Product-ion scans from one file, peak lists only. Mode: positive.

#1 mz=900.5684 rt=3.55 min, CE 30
591.3676=0.04
879.5507=0.05
883.7529=0.04
891.5522=0.08
893.1593=0.04
894.2222=0.09
894.5565=0.15
894.8931=0.09
895.5555=0.08
895.8109=0.08
896.0552=0.09
896.3675=0.04
896.5583=0.13
896.7505=0.06
896.9648=0.12
897.1567=0.04
897.5613=0.04
900.5596=1.00

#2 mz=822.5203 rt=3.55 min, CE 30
239.1465=0.04
280.0273=0.04
327.2042=0.05
442.2715=0.04
462.4243=0.04
557.8451=0.05
811.4963=0.06
813.5030=0.13
815.5071=0.05
817.5095=0.08
817.7533=0.15
818.0100=0.18
818.2562=0.13
818.5098=0.13
818.7007=0.12
819.1036=0.04
822.5145=1.00

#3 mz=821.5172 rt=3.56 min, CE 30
645.4003=0.03
758.8001=0.02
800.2444=0.04
809.7612=0.03
812.4964=0.03
812.7139=0.02
814.5070=0.03
815.5058=0.07
816.5009=0.03
816.7580=0.08
817.0100=0.08
817.2552=0.09
817.5092=0.04
817.7141=0.04
817.9110=0.05
818.0029=0.03
818.1097=0.07
821.5128=1.00

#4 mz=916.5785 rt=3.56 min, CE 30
886.3076=0.07
894.5583=0.05
905.0571=0.06
907.3719=0.06
907.5692=0.07
909.3678=0.07
909.9004=0.06
910.2421=0.07
910.5654=0.06
911.5698=0.19
911.8212=0.15
912.0706=0.16
912.3224=0.12
912.5594=0.10
912.7657=0.08
912.9660=0.11
913.1699=0.08
916.5691=1.00

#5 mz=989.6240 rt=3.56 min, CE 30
964.5958=0.06
968.7993=0.05
977.6037=0.08
979.9939=0.05
980.2142=0.05
980.6073=0.14
983.2687=0.11
983.6104=0.07
983.9507=0.06
984.6127=0.16
984.8616=0.18
985.1077=0.13
985.6130=0.18
985.8167=0.11
986.0225=0.12
986.2115=0.17
986.6093=0.06
989.6127=1.00

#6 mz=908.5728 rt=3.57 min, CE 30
887.5436=0.04
890.7586=0.04
898.9565=0.05
899.5591=0.04
899.8090=0.09
901.1594=0.05
901.8874=0.04
903.5678=0.05
903.8151=0.10
904.0623=0.15
904.3254=0.11
904.5661=0.17
904.7664=0.15
904.9678=0.08
905.0652=0.04
905.1572=0.04
905.5630=0.06
908.5640=1.00

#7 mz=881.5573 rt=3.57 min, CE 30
651.4138=0.05
790.4976=0.05
860.0317=0.05
870.0222=0.06
871.9383=0.04
872.0533=0.04
872.2955=0.09
872.5457=0.11
872.7975=0.04
875.2091=0.06
876.5473=0.22
876.7939=0.18
877.0519=0.09
877.2844=0.08
877.5441=0.09
877.7419=0.05
878.1422=0.07
881.5499=1.00

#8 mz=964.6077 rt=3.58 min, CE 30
934.3291=0.07
942.8323=0.04
946.7876=0.04
952.1957=0.05
955.3409=0.05
955.5962=0.08
956.7678=0.04
957.0051=0.05
957.7926=0.05
959.5920=0.10
959.8422=0.16
960.0956=0.27
960.3469=0.09
960.5934=0.13
960.8027=0.09
960.9958=0.05
961.5942=0.06
964.5986=1.00

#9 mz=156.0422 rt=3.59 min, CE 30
55.9351=0.38
56.9355=0.11
71.9300=0.04
72.9377=0.05
74.0970=0.15
90.9481=0.05
91.9485=0.05
100.9857=0.04
108.9586=0.06
128.9509=0.11
129.9545=0.04
130.0628=0.14
135.1241=0.04
146.9610=0.13
147.9643=0.08
156.0420=1.00

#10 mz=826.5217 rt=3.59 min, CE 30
512.3143=0.06
569.8495=0.04
777.1472=0.05
804.4921=0.05
804.7553=0.05
805.0120=0.07
815.2543=0.06
817.0121=0.05
817.2576=0.05
820.1791=0.09
820.5118=0.12
820.8535=0.06
821.2623=0.06
821.5167=0.16
821.7672=0.19
822.0166=0.19
822.2576=0.07
826.5167=1.00

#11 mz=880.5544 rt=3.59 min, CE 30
453.7833=0.05
592.1148=0.05
848.5151=0.05
857.5325=0.05
871.5340=0.11
871.8047=0.05
874.2045=0.10
874.8732=0.05
875.5393=0.11
875.7860=0.07
876.2924=0.13
876.5490=0.27
876.7383=0.18
876.9517=0.06
877.1396=0.05
877.5433=0.05
877.7032=0.06
880.5474=1.00

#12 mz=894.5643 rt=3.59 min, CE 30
873.7469=0.04
883.2903=0.04
885.0521=0.05
885.1510=0.06
885.2964=0.05
885.5535=0.09
888.5568=0.05
889.2941=0.06
889.5477=0.06
889.8022=0.13
890.0534=0.11
890.3596=0.07
890.5579=0.10
890.7550=0.07
890.9567=0.15
891.3643=0.05
891.5384=0.05
894.5545=1.00

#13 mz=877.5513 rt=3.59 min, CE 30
402.7545=0.03
851.7817=0.03
856.0223=0.04
859.1415=0.04
859.7275=0.05
866.5172=0.05
868.3047=0.04
868.5315=0.11
871.2062=0.03
871.5394=0.05
872.5379=0.07
872.7938=0.04
873.0406=0.07
873.2905=0.07
873.5423=0.06
873.9516=0.04
874.1412=0.09
877.5436=1.00

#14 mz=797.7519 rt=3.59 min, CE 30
373.2344=0.08
424.2708=0.08
581.4299=0.08
708.4560=0.07
729.4473=0.08
771.7322=0.09
775.9841=0.10
776.7266=0.07
781.9823=0.07
786.7206=0.11
788.7426=0.08
791.8257=0.10
792.7389=0.20
792.9962=0.27
793.2442=0.47
793.4973=0.37
794.0907=0.09
797.7450=1.00

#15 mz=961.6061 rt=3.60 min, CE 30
935.3282=0.04
950.5892=0.03
952.6006=0.06
954.5941=0.04
955.2604=0.05
955.5927=0.05
956.3531=0.10
956.5950=0.17
956.8473=0.19
957.0963=0.14
957.5982=0.10
957.8013=0.10
958.0027=0.10
958.2020=0.07
958.4055=0.05
958.7583=0.03
958.9260=0.04
961.5983=1.00

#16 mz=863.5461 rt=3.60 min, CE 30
828.8467=0.03
841.7814=0.03
846.1152=0.03
851.5319=0.03
854.1198=0.03
855.9308=0.06
856.5263=0.04
857.2029=0.09
857.5341=0.05
858.5355=0.02
858.7899=0.07
859.0392=0.06
859.2871=0.04
859.5311=0.07
859.9445=0.04
860.1334=0.08
860.5349=0.05
863.5388=1.00

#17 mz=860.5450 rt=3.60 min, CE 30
281.1760=0.07
429.4039=0.05
709.4427=0.06
719.6284=0.05
746.4800=0.06
838.7341=0.07
839.0248=0.06
843.7011=0.08
844.7555=0.07
848.7747=0.08
849.2805=0.10
855.5377=0.11
855.7817=0.16
856.0261=0.14
856.2777=0.10
856.5332=0.08
856.9257=0.15
860.5370=1.00

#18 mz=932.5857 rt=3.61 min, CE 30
562.3480=0.04
920.5687=0.04
920.8184=0.04
923.1624=0.06
923.5751=0.07
923.7764=0.05
926.5712=0.08
927.3358=0.04
927.5837=0.05
927.8353=0.12
928.0734=0.12
928.3209=0.07
928.5804=0.07
928.7776=0.14
928.9797=0.08
929.0771=0.05
929.1660=0.04
932.5786=1.00

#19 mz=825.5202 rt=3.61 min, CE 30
419.0091=0.05
758.0710=0.05
803.7383=0.05
813.5083=0.05
813.9956=0.05
814.2355=0.06
816.1066=0.06
816.5024=0.17
816.7668=0.05
820.2618=0.06
820.5150=0.09
820.7574=0.15
821.0090=0.26
821.2609=0.15
821.5121=0.16
821.7107=0.07
821.9193=0.05
825.5131=1.00

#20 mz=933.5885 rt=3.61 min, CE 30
915.9765=0.04
921.5684=0.05
923.9739=0.03
924.0737=0.06
924.5800=0.10
925.9751=0.04
926.9137=0.05
927.2485=0.07
928.3348=0.04
928.5770=0.15
928.8314=0.12
929.0807=0.10
929.1755=0.03
929.3224=0.08
929.5800=0.12
929.7822=0.08
929.9819=0.04
933.5808=1.00

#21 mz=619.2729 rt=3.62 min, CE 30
321.1306=1.00

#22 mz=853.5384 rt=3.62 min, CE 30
572.3632=0.05
818.1926=0.04
822.8519=0.04
831.2581=0.05
838.1703=0.05
838.8391=0.06
842.0140=0.04
844.1285=0.05
844.5221=0.11
846.3198=0.05
847.5261=0.07
848.1942=0.04
848.5206=0.16
848.7763=0.17
849.0239=0.20
849.2759=0.13
849.5228=0.08
853.5278=1.00

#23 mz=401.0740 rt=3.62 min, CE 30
61.0932=0.36
160.9740=0.44
267.0009=0.70
335.6608=0.34
355.0687=1.00
373.0771=0.84
391.3838=0.36

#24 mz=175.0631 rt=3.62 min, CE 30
88.0221=0.07
130.0324=0.06
130.0653=1.00
175.0629=0.08

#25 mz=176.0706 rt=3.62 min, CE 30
130.0652=1.00
176.0705=0.09

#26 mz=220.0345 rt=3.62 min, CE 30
68.9646=0.02
81.0595=0.02
130.0654=0.04
190.1614=0.03
205.1589=0.02
209.2046=0.03
220.0346=1.00

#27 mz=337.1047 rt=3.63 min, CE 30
68.0646=0.38
68.9633=0.32
77.0090=0.30
92.8661=0.39
98.9757=0.40
115.1224=0.32
132.0549=0.35
137.8980=0.34
161.0120=0.46
209.2032=0.53
300.9863=0.36
337.1034=1.00

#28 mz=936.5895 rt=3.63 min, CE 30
925.0732=0.07
926.9675=0.07
927.1689=0.06
927.5769=0.15
927.8273=0.07
930.2425=0.07
930.5833=0.05
931.5674=0.05
931.8316=0.18
932.0748=0.14
932.1790=0.06
932.3246=0.09
932.5719=0.13
932.7776=0.11
933.0748=0.07
933.2504=0.06
933.3827=0.06
936.5808=1.00

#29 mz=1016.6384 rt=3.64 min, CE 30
992.2162=0.07
1007.6147=0.07
1008.6113=0.08
1009.0283=0.09
1009.2204=0.10
1009.6217=0.09
1010.2917=0.09
1011.6292=0.08
1011.8765=0.15
1012.1275=0.15
1012.4135=0.14
1012.6276=0.21
1012.8318=0.20
1013.0297=0.12
1013.2293=0.10
1013.4526=0.10
1013.6242=0.08
1016.6244=1.00

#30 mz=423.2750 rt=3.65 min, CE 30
58.9465=0.14
61.0720=0.14
84.0784=0.13
89.0601=1.00
133.0859=0.57
221.1371=0.14
254.8664=0.14
258.3037=0.17
263.2104=0.15
392.0314=0.16
406.2482=0.26

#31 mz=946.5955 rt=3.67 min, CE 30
929.3784=0.06
930.5724=0.05
931.9119=0.05
937.5850=0.09
939.5845=0.05
940.2485=0.05
940.5839=0.06
941.5820=0.06
941.8304=0.08
942.0826=0.10
942.3246=0.09
942.5938=0.10
942.7784=0.12
942.9835=0.06
943.1747=0.13
943.3863=0.06
943.5923=0.10
946.5855=1.00

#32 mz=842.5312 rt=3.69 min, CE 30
327.2054=0.05
489.3058=0.04
820.5093=0.05
821.9178=0.04
825.3128=0.05
833.5215=0.07
833.7618=0.05
836.1914=0.09
836.5222=0.11
837.5203=0.08
837.7738=0.16
838.0175=0.08
838.3290=0.06
838.5214=0.18
838.9236=0.06
839.0058=0.06
839.5281=0.05
842.5249=1.00

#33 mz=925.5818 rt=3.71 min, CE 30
883.9574=0.05
899.8053=0.07
900.0602=0.08
901.3556=0.05
904.5569=0.12
910.0572=0.06
910.9057=0.05
913.5650=0.05
916.5574=0.08
918.3708=0.06
919.2340=0.08
920.8167=0.17
921.0587=0.10
921.3140=0.08
921.5697=0.08
921.7651=0.12
922.5737=0.05
925.5745=1.00

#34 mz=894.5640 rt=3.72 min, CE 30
860.3705=0.08
876.5440=0.07
878.5399=0.10
879.7086=0.10
881.9445=0.08
885.7429=0.08
886.5518=0.10
887.0353=0.08
887.5483=0.08
889.2965=0.08
889.5388=0.09
889.8087=0.08
890.5499=0.18
890.7523=0.12
891.0486=0.11
891.2183=0.08
891.3791=0.12
894.5541=1.00

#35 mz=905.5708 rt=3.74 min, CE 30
429.0154=0.08
455.2856=0.08
632.1885=0.08
888.7380=0.08
893.5485=0.08
896.2802=0.09
896.5539=0.13
897.0593=0.08
899.2244=0.08
899.5639=0.12
900.5498=0.16
900.8052=0.17
901.3619=0.09
901.7520=0.11
901.9487=0.09
902.3915=0.12
902.7150=0.08
905.5602=1.00

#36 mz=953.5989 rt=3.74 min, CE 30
927.5757=0.06
932.0778=0.04
942.5886=0.04
945.9913=0.06
946.1863=0.06
946.3936=0.06
947.5869=0.06
948.5862=0.09
948.8384=0.11
949.0882=0.20
949.3304=0.06
949.3956=0.08
949.5945=0.13
949.7903=0.14
949.9859=0.07
950.1834=0.12
950.5891=0.06
953.5910=1.00

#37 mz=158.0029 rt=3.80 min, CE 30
75.9356=0.03
78.9972=0.11
97.0076=0.31
106.9918=0.21
125.0021=1.00
134.9718=0.04
148.0176=0.02

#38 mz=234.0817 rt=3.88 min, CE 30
70.9803=0.03
75.0002=0.03
79.8848=0.03
84.9602=0.08
116.0708=0.06
183.9239=0.03
207.9368=0.03
234.0815=1.00

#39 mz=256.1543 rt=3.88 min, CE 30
66.0822=0.77
71.9993=0.93
79.8869=0.76
129.8784=0.78
182.9936=0.92
221.0915=0.85
250.9370=1.00

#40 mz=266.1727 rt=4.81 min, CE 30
52.0372=0.04
59.0898=0.04
156.9974=0.09
157.9606=0.04
172.8566=0.04
179.8065=0.04
197.0286=0.06
199.0442=0.04
227.8150=0.04
241.0908=0.09
243.1060=0.09
266.1720=1.00

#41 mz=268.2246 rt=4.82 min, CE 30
53.1829=0.04
55.2644=0.04
69.1037=0.05
79.2908=0.04
82.2633=0.04
105.1562=0.05
141.2837=0.04
146.0706=0.05
221.9936=0.04
246.4330=0.04
268.2246=1.00

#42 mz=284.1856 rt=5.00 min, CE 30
54.9948=0.81
86.9004=0.88
106.0845=0.93
108.1073=0.86
164.9091=0.86
174.8866=1.00
191.8602=0.91
275.8450=0.83

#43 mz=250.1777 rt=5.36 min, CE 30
64.9679=0.01
68.9673=0.01
72.9726=0.01
84.0448=0.02
103.0001=0.01
132.0478=0.01
155.0233=0.02
162.0992=0.04
200.7648=0.01
226.9542=0.02
250.1773=1.00

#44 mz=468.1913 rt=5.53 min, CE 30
72.9039=0.16
83.0496=0.19
108.9380=0.15
117.0100=0.17
165.0309=0.24
167.0268=0.11
175.0150=0.37
181.8434=0.14
196.8420=0.12
209.2063=0.13
227.0455=0.15
331.1302=0.66
377.0901=0.34
395.1014=0.88
451.1641=1.00

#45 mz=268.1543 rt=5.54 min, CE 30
90.0900=0.69
91.0913=0.65
107.0721=0.70
154.9364=0.80
169.8930=0.81
190.1615=0.83
190.8751=0.67
220.8818=0.88
244.0898=0.91
268.1526=1.00

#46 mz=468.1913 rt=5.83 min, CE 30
68.9667=0.12
117.0101=0.13
161.0040=0.11
216.8096=0.10
242.9752=0.11
331.1302=0.32
377.0018=0.12
377.0901=0.14
395.1036=0.18
433.1535=0.17
451.1642=1.00
459.0762=0.10

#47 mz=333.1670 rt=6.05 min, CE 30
70.9888=0.03
91.0167=0.03
108.0998=0.03
111.9641=0.03
150.1962=0.03
164.0652=0.03
175.9029=0.03
176.0308=0.03
209.1980=0.03
209.2077=0.03
333.1668=1.00

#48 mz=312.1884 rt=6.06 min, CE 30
57.0706=0.15
62.9448=0.12
89.0827=0.13
92.1092=0.12
154.0577=0.15
164.0976=0.14
209.1169=0.32
210.1201=1.00
237.1117=0.28
238.1151=0.91
244.9237=0.16
256.1263=0.29
312.1881=0.18

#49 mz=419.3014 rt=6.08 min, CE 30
57.0705=0.05
209.1281=0.03
275.1746=0.02
292.2023=0.04
293.1856=0.04
302.1859=0.08
376.2589=1.00
394.2677=0.03

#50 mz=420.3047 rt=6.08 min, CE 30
57.0706=0.07
62.0048=0.06
63.0500=0.06
112.9323=0.05
123.8619=0.06
209.1286=0.07
303.1889=0.08
376.2586=0.29
377.2624=1.00
397.3977=0.07
399.2530=0.06

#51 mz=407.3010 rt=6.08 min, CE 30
57.0705=0.03
209.1283=0.03
292.2016=0.04
293.1848=0.04
302.1859=0.07
376.2589=1.00
394.2693=0.04
407.3011=0.11

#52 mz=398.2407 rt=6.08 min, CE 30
99.5580=0.01
398.2408=1.00

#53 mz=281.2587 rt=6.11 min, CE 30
113.0713=0.10
147.9634=0.02
281.2586=1.00

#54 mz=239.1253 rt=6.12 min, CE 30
59.0111=0.11
59.0499=0.12
61.0880=0.10
89.0602=0.28
90.9770=0.22
95.9334=0.11
105.0334=0.12
151.9874=0.12
163.0742=0.14
239.1250=1.00

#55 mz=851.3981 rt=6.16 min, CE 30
437.1934=1.00

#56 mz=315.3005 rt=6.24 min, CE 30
65.9219=0.27
169.8831=0.24
191.9888=0.22
208.9645=0.22
210.0718=0.23
235.2061=0.33
252.2325=1.00

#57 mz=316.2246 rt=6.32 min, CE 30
65.9801=0.06
154.8707=0.07
157.9248=0.06
209.1993=0.16
209.2092=0.12
216.8831=0.07
234.1577=0.07
316.2247=1.00

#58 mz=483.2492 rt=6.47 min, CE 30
69.0454=1.00
119.0858=0.21
135.0805=0.03
215.0401=0.05
233.0506=0.03
349.1133=0.08
415.2107=0.04

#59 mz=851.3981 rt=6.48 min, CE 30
437.1938=1.00

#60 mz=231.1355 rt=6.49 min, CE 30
60.9438=0.17
69.1035=0.19
84.9603=0.34
132.0291=0.17
173.9053=0.21
231.1353=1.00
